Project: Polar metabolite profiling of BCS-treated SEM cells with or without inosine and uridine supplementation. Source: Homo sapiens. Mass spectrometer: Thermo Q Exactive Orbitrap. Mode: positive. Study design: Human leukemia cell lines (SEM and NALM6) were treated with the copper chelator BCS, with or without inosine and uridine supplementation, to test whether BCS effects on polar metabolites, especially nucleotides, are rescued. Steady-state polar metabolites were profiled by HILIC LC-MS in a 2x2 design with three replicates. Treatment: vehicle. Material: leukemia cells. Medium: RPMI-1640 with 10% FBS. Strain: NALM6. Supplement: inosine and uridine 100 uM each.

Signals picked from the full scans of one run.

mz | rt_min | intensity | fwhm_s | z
134.083 | 7.74 | 3.8e5 | 9 | -
289.041 | 7.74 | 3.8e5 | 10 | -
416.139 | 7.74 | 3.4e5 | 7 | -
352.320 | 7.74 | 3.3e5 | 25 | -
298.113 | 7.74 | 3.3e5 | 16 | -
284.098 | 7.74 | 2.5e5 | 13 | -
78.785 | 7.74 | 1.9e5 | 8 | -
450.047 | 7.75 | 9.7e5 | 16 | -
503.051 | 7.75 | 9.2e5 | 16 | -
395.046 | 7.75 | 8.7e5 | 15 | -
256.104 | 7.75 | 8.0e5 | 14 | -
215.066 | 7.75 | 7.3e5 | 14 | -
147.029 | 7.75 | 6.9e5 | 10 | -
275.087 | 7.75 | 6.5e5 | 13 | -
342.102 | 7.75 | 6.5e5 | 16 | -
167.045 | 7.75 | 6.3e5 | 13 | -
236.076 | 7.75 | 5.4e5 | 15 | -
166.071 | 7.75 | 5.3e5 | 16 | -
164.092 | 7.75 | 5.3e5 | 13 | -
111.008 | 7.75 | 4.7e5 | 14 | -
662.059 | 7.75 | 4.6e5 | 13 | -
197.044 | 7.75 | 4.1e5 | 13 | -
143.034 | 7.75 | 3.7e5 | 17 | -
553.059 | 7.75 | 3.7e5 | 7 | -
123.988 | 7.75 | 3.6e5 | 22 | -
229.199 | 7.75 | 3.6e5 | 23 | -
113.023 | 7.75 | 3.4e5 | 9 | -
215.055 | 7.75 | 3.0e5 | 14 | -
79.007 | 7.75 | 2.9e5 | 7 | -
190.071 | 7.75 | 2.9e5 | 8 | -
192.055 | 7.75 | 2.9e5 | 6 | -
181.049 | 7.75 | 2.8e5 | 7 | -
90.032 | 7.75 | 2.8e5 | 11 | -
274.103 | 7.75 | 2.5e5 | 9 | -
90.091 | 7.75 | 2.4e5 | 16 | -
178.159 | 7.75 | 2.2e5 | 39 | -
172.152 | 7.75 | 2.1e5 | 37 | -
167.034 | 7.75 | 2.0e5 | 8 | -
278.086 | 7.77 | 9.8e5 | 45 | -
414.123 | 7.77 | 9.6e5 | 21 | -
191.066 | 7.77 | 8.9e5 | 15 | -
149.044 | 7.77 | 7.2e5 | 7 | -
721.053 | 7.77 | 5.8e5 | 17 | -
415.084 | 7.77 | 5.7e5 | 13 | -
389.056 | 7.77 | 5.7e5 | 14 | -
301.053 | 7.77 | 4.6e5 | 8 | -
158.154 | 7.77 | 4.5e5 | 26 | -
275.075 | 7.77 | 4.4e5 | 15 | -
141.018 | 7.77 | 4.0e5 | 10 | -
336.325 | 7.77 | 3.9e5 | 26 | -
550.062 | 7.77 | 3.3e5 | 7 | -
262.092 | 7.77 | 3.2e5 | 10 | -
285.093 | 7.77 | 3.1e5 | 15 | -
264.071 | 7.77 | 3.0e5 | 13 | -
428.139 | 7.77 | 2.9e5 | 25 | -
188.092 | 7.77 | 2.9e5 | 14 | -
79.450 | 7.77 | 2.8e5 | 9 | -
317.047 | 7.77 | 2.8e5 | 6 | -
212.164 | 7.77 | 2.7e5 | 23 | -
139.050 | 7.77 | 2.6e5 | 23 | -
400.144 | 7.77 | 2.6e5 | 15 | -
368.099 | 7.77 | 2.4e5 | 10 | -
217.071 | 7.77 | 2.4e5 | 8 | -
214.180 | 7.77 | 2.3e5 | 10 | -
221.113 | 7.77 | 1.9e5 | 13 | -
293.097 | 7.79 | 8.8e5 | 16 | -
276.071 | 7.79 | 8.2e5 | 11 | -
542.068 | 7.79 | 6.0e5 | 20 | -
225.048 | 7.79 | 5.9e5 | 16 | -
658.066 | 7.79 | 5.6e5 | 16 | -
251.124 | 7.79 | 5.5e5 | 15 | -
146.165 | 7.79 | 5.3e5 | 30 | -
554.056 | 7.79 | 5.3e5 | 13 | -
131.082 | 7.79 | 5.1e5 | 10 | -
375.091 | 7.79 | 4.7e5 | 24 | -
344.041 | 7.79 | 4.7e5 | 9 | -
230.027 | 7.79 | 4.1e5 | 22 | -
373.054 | 7.79 | 3.7e5 | 8 | -
358.072 | 7.79 | 3.7e5 | 20 | -
228.050 | 7.79 | 3.6e5 | 14 | -
285.057 | 7.79 | 3.2e5 | 14 | -
218.066 | 7.79 | 3.2e5 | 9 | -
279.071 | 7.79 | 2.9e5 | 7 | -
454.119 | 7.79 | 2.8e5 | 9 | -
371.041 | 7.79 | 2.7e5 | 13 | -
227.055 | 7.79 | 2.6e5 | 11 | -
217.082 | 7.79 | 2.4e5 | 8 | -
192.046 | 7.79 | 2.3e5 | 7 | -
280.102 | 7.81 | 8.7e5 | 20 | -
297.092 | 7.81 | 7.6e5 | 15 | -
214.032 | 7.81 | 7.2e5 | 13 | -
482.094 | 7.81 | 5.9e5 | 16 | -
243.049 | 7.81 | 5.7e5 | 17 | -
352.123 | 7.81 | 5.4e5 | 16 | -
239.139 | 7.81 | 4.4e5 | 21 | -
173.044 | 7.81 | 4.2e5 | 11 | -
106.086 | 7.81 | 4.1e5 | 32 | -
276.195 | 7.81 | 4.0e5 | 20 | -
194.084 | 7.81 | 3.7e5 | 15 | -
762.591 | 7.81 | 3.7e5 | 10 | -
